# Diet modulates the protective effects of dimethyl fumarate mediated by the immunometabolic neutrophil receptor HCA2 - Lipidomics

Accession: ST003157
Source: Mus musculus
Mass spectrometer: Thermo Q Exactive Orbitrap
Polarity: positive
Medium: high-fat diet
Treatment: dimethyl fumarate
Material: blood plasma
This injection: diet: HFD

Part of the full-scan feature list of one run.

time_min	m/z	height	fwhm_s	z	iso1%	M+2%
2.29	755.467	6.1e5	17	-	-	-
2.29	723.207	4.2e5	7	-	-	-
2.29	860.870	4.1e5	8	-	-	-
2.29	831.853	3.3e5	11	-	-	-
2.29	665.264	3.0e5	10	-	-	-
2.29	902.556	2.9e5	11	-	-	-
2.29	778.489	2.5e5	11	-	-	-
2.29	399.175	2.5e5	8	-	-	-
2.29	922.589	2.3e5	7	-	-	-
2.29	846.529	2.2e5	7	-	-	-
2.29	497.204	2.1e5	8	-	-	-
2.29	822.514	1.6e5	8	-	-	-
2.29	606.396	1.6e5	10	-	-	-
2.32	398.324	2.7e6	11	1	26	-
2.32	621.300	1.6e6	12	1	31	-
2.32	431.214	1.3e6	8	-	-	-
2.32	643.282	8.5e5	8	1	36	-
2.32	1007.601	8.4e5	8	-	-	-
2.32	506.321	5.7e5	10	-	-	-
2.32	925.322	4.8e5	10	-	-	-
2.32	840.189	3.9e5	10	-	-	-
2.32	924.568	3.8e5	11	2	101	-
2.32	892.806	3.4e5	12	-	-	-
2.32	928.914	2.7e5	10	-	-	-
2.37	603.289	1.9e6	11	-	-	-
2.37	1058.620	7.4e5	11	-	-	-
2.37	530.321	4.1e5	10	-	-	-
2.40	516.303	9.6e6	12	1	32	-
2.40	606.292	6.4e6	12	1	36	-
2.40	532.277	3.3e6	9	1	28	-
2.40	531.245	2.6e6	9	-	-	-
2.40	457.230	2.4e6	9	-	-	-
2.40	1011.633	1.7e6	6	-	-	-
2.40	883.882	9.0e5	6	-	-	-
2.40	983.601	7.2e5	8	-	-	-
2.40	825.850	7.1e5	11	-	-	-
2.43	582.292	8.8e6	15	1	30	-
2.43	1059.633	7.4e6	9	1	69	-
2.43	1133.648	7.3e6	9	1	71	51
2.43	1035.633	6.2e6	9	1	71	-
2.43	1083.632	5.0e6	9	1	56	-
2.43	987.636	3.8e6	9	-	-	-
2.43	448.339	3.8e6	9	-	-	-
2.43	1009.617	1.7e6	9	-	-	-
2.48	424.339	7.3e6	11	-	-	-
2.48	476.311	4.6e6	9	-	-	-
2.48	550.326	3.6e6	9	-	-	-
2.48	898.558	1.4e6	7	-	-	-
2.52	1125.621	5.3e6	11	-	-	-
2.52	544.302	5.1e6	13	-	-	-
2.52	507.245	5.1e6	13	-	-	-
2.52	526.290	4.0e6	12	-	-	-
2.52	892.554	1.9e6	21	-	-	-
2.58	1628.979	5.0e6	14	1	114	-
2.58	1101.622	4.8e6	18	1	60	-
2.58	1074.651	3.4e6	17	-	-	-
2.58	869.542	2.5e6	25	-	-	-
2.62	1604.977	6.5e6	15	1	149	81
2.62	1073.649	1.9e6	22	2	126	-
2.66	1067.130	7.1e6	6	-	-	-
2.66	1559.999	3.6e6	9	-	-	-
2.66	1321.314	3.6e6	8	2	140	-
2.70	520.296	1.0e7	19	-	-	-
2.70	1077.622	8.0e6	17	-	-	-
2.70	1001.652	7.7e6	8	1	68	-
2.70	502.290	7.2e6	16	1	26	-
2.70	1333.815	3.9e6	8	2	105	-
2.70	560.295	2.1e6	17	-	-	-
2.73	974.599	6.1e6	9	1	71	-
2.73	997.619	3.2e6	8	-	-	-
2.73	1062.150	3.0e6	8	-	-	-
2.73	1021.620	2.7e6	10	-	-	-
2.73	898.557	1.9e6	7	3	108	-
2.75	478.290	8.4e6	11	1	30	-
2.75	399.207	3.2e6	8	-	-	-
2.75	1023.632	2.7e6	5	-	-	-
2.75	913.567	2.0e6	26	-	-	-
2.79	904.064	9.6e5	12	-	-	-
2.81	1112.665	3.0e6	11	1	47	-
2.81	536.294	1.2e6	7	-	-	-
2.81	789.999	1.2e6	13	-	-	-
2.81	507.245	1.1e6	7	-	-	-
2.81	811.761	1.0e6	7	-	-	-
2.81	881.042	9.5e5	10	-	-	-
2.84	508.336	8.9e6	12	1	30	-
2.84	745.220	3.0e6	17	-	-	-
2.84	734.213	2.9e6	18	-	-	-
2.84	712.200	2.5e6	18	1	54	-
2.84	833.523	1.9e6	10	-	-	-
2.84	988.283	1.6e6	19	-	-	-
2.84	1053.621	1.5e6	12	-	-	-
2.84	678.930	1.3e6	13	-	-	-
2.84	800.502	1.2e6	12	-	-	-
2.84	844.276	1.1e6	10	-	-	-
2.84	925.575	9.8e5	10	-	-	-
2.87	778.239	3.0e6	16	2	47	-
2.87	734.464	2.9e6	16	-	-	-
2.87	767.232	2.6e6	15	2	74	-
2.87	789.246	2.6e6	13	2	48	-
2.87	800.252	2.4e6	17	2	70	-
